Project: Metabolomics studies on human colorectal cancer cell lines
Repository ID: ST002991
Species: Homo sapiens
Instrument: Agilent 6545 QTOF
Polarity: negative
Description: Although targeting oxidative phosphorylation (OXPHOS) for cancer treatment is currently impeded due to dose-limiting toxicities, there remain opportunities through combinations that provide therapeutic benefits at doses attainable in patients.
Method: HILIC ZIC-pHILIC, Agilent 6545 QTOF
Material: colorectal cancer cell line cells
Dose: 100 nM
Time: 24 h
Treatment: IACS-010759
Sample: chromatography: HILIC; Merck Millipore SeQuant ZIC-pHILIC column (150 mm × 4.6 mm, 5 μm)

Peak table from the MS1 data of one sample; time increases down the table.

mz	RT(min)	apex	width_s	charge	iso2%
444.995	6.17	3.5e3	16	-	-
494.994	6.18	3.5e3	13	-	-
245.918	6.18	2.2e3	126	-	-
251.030	6.18	2.1e3	12	-	-
728.558	6.20	2.2e3	82	-	-
247.461	6.21	4.2e3	3	-	-
297.172	6.23	2.3e3	25	-	-
498.978	6.23	2.2e3	16	-	-
120.053	6.25	5.6e3	22	-	-
237.143	6.26	2.4e3	20	-	-
347.103	6.28	2.6e3	98	-	-
778.570	6.28	2.4e3	82	-	-
394.998	6.32	4.2e3	5	-	-
434.123	6.34	3.3e3	5	-	-
339.221	6.34	2.9e3	31	-	-
331.001	6.34	2.4e3	7	-	-
848.635	6.36	4.0e3	6	-	-
544.990	6.36	3.6e3	5	-	-
115.934	6.38	2.2e3	9	-	-
115.920	6.39	3.2e3	61	-	-
391.093	6.39	2.8e3	45	-	-
594.990	6.42	2.6e3	3	-	-
766.568	6.46	3.1e3	30	-	-
354.074	6.46	2.2e3	34	-	-
498.978	6.49	2.6e3	7	-	-
594.987	6.50	2.8e3	6	-	-
250.977	6.51	2.8e3	17	-	-
354.051	6.51	2.5e3	26	-	-
444.996	6.53	4.3e3	10	-	-
247.457	6.54	4.8e3	8	-	-
256.236	6.54	2.3e3	46	-	-
373.083	6.56	4.0e3	66	-	-
876.627	6.60	2.1e3	44	-	-
742.538	6.61	2.9e3	43	-	-
471.965	6.62	4.3e3	7	-	-
876.677	6.62	2.5e3	56	-	-
560.900	6.63	4.4e3	14	-	-
250.979	6.64	2.9e3	7	-	-
352.098	6.65	7.6e3	17	-	-
247.463	6.67	4.7e3	4	-	-
251.030	6.68	2.4e3	37	-	-
283.283	6.70	6.3e3	58	-	-
293.197	6.70	3.8e3	20	-	-
331.001	6.70	3.2e3	26	-	-
372.100	6.70	2.8e3	9	-	-
594.991	6.72	3.2e3	4	-	-
498.977	6.72	3.0e3	8	-	-
603.987	6.72	3.0e3	18	-	-
373.104	6.72	2.8e3	13	-	-
419.079	6.73	2.2e3	116	-	-
132.937	6.73	2.1e3	9	-	-
416.111	6.74	6.1e3	49	-	-
189.031	6.74	3.5e3	90	-	-
329.114	6.78	2.8e3	189	-	-
108.033	6.79	2.1e3	18	-	-
255.252	6.80	5.4e3	60	-	-
544.993	6.82	3.9e3	7	-	-
444.996	6.83	4.2e3	13	-	-
108.020	6.85	4.1e3	34	-	-
255.232	6.86	1.1e4	56	-	-
135.985	6.86	6.1e3	43	-	-
240.161	6.86	2.7e3	39	-	-
95.980	6.86	2.1e3	7	-	-
295.002	6.87	3.2e3	48	-	-
127.040	6.88	2.2e3	15	-	-
155.071	6.88	2.2e3	9	-	-
120.053	6.89	5.7e3	28	-	-
94.005	6.89	3.8e3	46	-	-
581.959	6.89	2.7e3	294	-	-
312.172	6.90	3.4e3	26	-	-
644.986	6.91	2.7e3	4	-	-
100.961	6.91	2.6e3	4	-	-
141.924	6.92	3.3e3	59	-	-
391.093	6.92	2.4e3	21	-	-
180.989	6.94	8.1e3	111	-	-
265.148	6.94	3.6e3	52	-	-
118.016	6.95	2.4e3	58	-	-
1007.001	6.95	2.3e3	294	-	-
92.026	6.95	2.3e3	17	-	-
130.993	6.96	7.2e3	50	-	-
471.965	6.96	6.4e3	5	-	-
389.077	6.96	3.1e3	93	-	-
850.606	6.96	2.1e3	20	-	-
294.982	6.97	5.6e3	91	-	-
988.012	6.97	2.1e3	30	-	-
344.978	6.98	9.1e3	473	-	-
344.999	6.98	4.7e3	358	-	-
994.936	6.98	2.3e3	117	-	-
240.142	6.98	2.1e3	48	-	-
494.970	6.99	9.8e3	275	-	-
181.006	6.99	4.3e3	70	-	-
131.007	6.99	4.0e3	53	-	-
240.160	6.99	2.7e3	20	-	-
394.976	7.00	9.9e3	631	-	-
325.204	7.00	7.3e3	70	-	-
195.005	7.00	4.5e3	55	-	-
245.003	7.01	4.7e3	70	-	-
293.196	7.03	3.4e3	26	-	-
96.009	7.03	2.9e3	14	-	-
372.098	7.03	2.7e3	25	-	-
849.639	7.03	2.3e3	14	-	-
434.099	7.04	7.1e3	83	-	-
281.002	7.04	4.5e3	81	-	-
231.004	7.05	5.9e3	114	-	-
498.979	7.05	3.9e3	4	-	-
331.001	7.05	2.8e3	10	-	-
494.994	7.06	4.6e3	11	-	-
876.679	7.06	2.4e3	19	-	-
297.152	7.07	5.8e3	64	-	-
434.123	7.07	3.7e3	9	-	-
250.978	7.07	3.1e3	24	-	-
944.940	7.07	2.7e3	114	-	-
280.983	7.08	9.0e3	432	-	-
90.010	7.08	8.6e3	131	-	-
794.558	7.08	3.2e3	75	-	-
807.991	7.08	3.1e3	705	-	-
194.988	7.09	9.2e3	50	-	-
164.984	7.09	7.3e3	39	-	-
111.000	7.09	4.4e3	43	-	-
326.187	7.09	3.4e3	54	-	-
197.958	7.09	2.6e3	16	-	-
247.459	7.10	5.3e3	18	-	-
198.971	7.10	4.7e3	11	-	-
373.081	7.10	4.5e3	15	-	-
938.005	7.10	3.3e3	720	-	-
250.975	7.10	3.3e3	8	-	-
199.006	7.10	2.6e3	48	-	-
373.103	7.10	2.5e3	18	-	-
164.003	7.10	2.2e3	20	-	-
498.953	7.12	8.0e3	43	-	-
339.199	7.12	7.9e3	55	-	-
339.221	7.12	4.0e3	47	-	-
163.988	7.12	4.0e3	32	-	-
242.961	7.12	3.8e3	17	-	-
111.013	7.12	2.4e3	59	-	-
380.999	7.12	2.3e3	28	-	-
444.973	7.13	9.9e3	349	-	-
198.954	7.13	8.3e3	17	-	-
112.985	7.13	5.4e3	14	-	-
114.936	7.13	4.7e3	8	-	-
114.949	7.13	2.7e3	9	-	-
138.987	7.13	2.6e3	5	-	-
257.927	7.13	2.1e3	5	-	-
311.188	7.14	7.8e3	74	1	-
258.921	7.14	6.2e3	21	-	-
165.000	7.14	4.4e3	17	-	-
196.028	7.14	3.5e3	9	-	-
122.967	7.14	3.4e3	9	-	-
258.941	7.14	3.2e3	11	-	-
302.928	7.14	3.0e3	34	-	-
480.970	7.14	2.5e3	69	-	-
604.849	7.14	2.2e3	37	-	-
544.966	7.15	8.1e3	108	-	-
987.011	7.15	7.5e3	60	-	-
144.992	7.15	3.6e3	26	-	-
599.156	7.15	3.5e3	68	-	-
1171.979	7.15	3.4e3	40	-	-
220.936	7.15	2.9e3	17	-	-
112.999	7.15	2.9e3	20	-	-
98.956	7.15	2.4e3	283	-	-
873.664	7.15	2.2e3	95	-	-
244.985	7.16	8.6e3	103	-	-
394.998	7.16	5.2e3	60	-	-
430.973	7.16	3.1e3	59	-	-
239.157	7.17	6.4e3	65	-	-
372.091	7.17	3.2e3	5	-	-
331.001	7.17	2.8e3	9	-	-
262.988	7.17	2.4e3	191	-	-
375.052	7.17	2.3e3	4	-	-
371.081	7.18	1.1e4	5	-	-
115.076	7.18	9.2e3	3	-	-
388.968	7.18	9.0e3	10	-	-
127.053	7.18	8.0e3	3	-	-
157.050	7.18	7.6e3	4	-	-
173.080	7.18	7.4e3	4	-	-
156.005	7.18	7.4e3	4	-	-
241.144	7.18	7.3e3	5	-	-
227.148	7.18	7.2e3	5	-	-
83.050	7.18	7.1e3	3	-	-
202.108	7.18	6.8e3	3	-	-
341.182	7.18	6.6e3	3	-	-
115.040	7.18	6.5e3	3	-	-
213.076	7.18	5.6e3	4	-	-
388.991	7.18	5.1e3	5	-	-
147.042	7.18	4.6e3	4	-	-
228.159	7.18	4.6e3	4	-	-
172.986	7.18	4.4e3	3	-	-
235.170	7.18	4.4e3	3	-	-
115.090	7.18	4.2e3	7	-	-
375.029	7.18	4.2e3	5	-	-
260.128	7.18	4.2e3	8	-	-
66.020	7.18	4.1e3	24	-	-
185.081	7.18	4.0e3	3	-	-
152.987	7.18	3.9e3	3	-	-
729.084	7.18	3.5e3	3	-	-
241.163	7.18	3.5e3	5	-	-
83.062	7.18	3.5e3	3	-	-
155.071	7.18	3.2e3	4	-	-
301.126	7.18	3.1e3	4	-	-
242.175	7.18	3.1e3	11	-	-
